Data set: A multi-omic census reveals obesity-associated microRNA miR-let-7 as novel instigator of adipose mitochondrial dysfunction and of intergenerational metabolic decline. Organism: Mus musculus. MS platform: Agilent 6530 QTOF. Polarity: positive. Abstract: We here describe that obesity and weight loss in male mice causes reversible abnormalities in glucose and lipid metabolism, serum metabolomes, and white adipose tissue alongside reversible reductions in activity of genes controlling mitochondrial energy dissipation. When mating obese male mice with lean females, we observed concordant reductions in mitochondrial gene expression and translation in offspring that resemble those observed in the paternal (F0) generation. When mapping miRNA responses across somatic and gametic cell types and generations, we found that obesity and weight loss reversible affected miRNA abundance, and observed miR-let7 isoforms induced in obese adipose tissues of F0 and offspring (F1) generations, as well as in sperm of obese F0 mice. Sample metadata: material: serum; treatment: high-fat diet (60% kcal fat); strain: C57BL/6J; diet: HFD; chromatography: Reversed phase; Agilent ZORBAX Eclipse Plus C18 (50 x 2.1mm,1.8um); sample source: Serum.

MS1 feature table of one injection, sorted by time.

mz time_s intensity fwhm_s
492.277 360 9.5e2 2
252.159 360 7.5e2 3
317.193 360 1.1e3 2
448.255 360 2.1e3 2
302.138 360 1.6e3 3
149.022 360 9.1e2 2
100.158 360 7.6e2 7
337.162 361 8.5e2 2
404.227 361 3.5e3 2
223.096 361 1.0e3 1
581.215 361 1.6e3 3
332.208 361 7.9e2 5
365.161 362 1.9e3 2
619.168 362 1.5e3 2
81.522 362 8.2e2 2
263.129 362 3.0e3 2
321.133 362 2.9e3 2
258.279 362 1.3e3 2
524.370 362 1.0e3 12
368.207 362 1.0e3 4
271.153 362 7.9e2 8
133.101 362 7.4e2 2
318.300 362 1.1e3 2
337.104 362 7.1e2 2
250.178 363 3.2e3 4
228.195 363 3.0e3 4
277.105 363 2.6e3 2
272.151 363 2.1e3 3
442.301 363 8.7e2 9
620.284 364 9.7e2 4
251.130 364 7.1e2 2
274.145 364 1.4e3 3
500.375 364 8.4e2 4
625.239 364 1.7e3 3
663.193 364 1.4e3 4
293.144 365 8.9e2 3
400.227 365 8.8e2 4
669.261 366 8.5e2 4
420.315 366 1.6e3 9
500.381 366 9.1e2 4
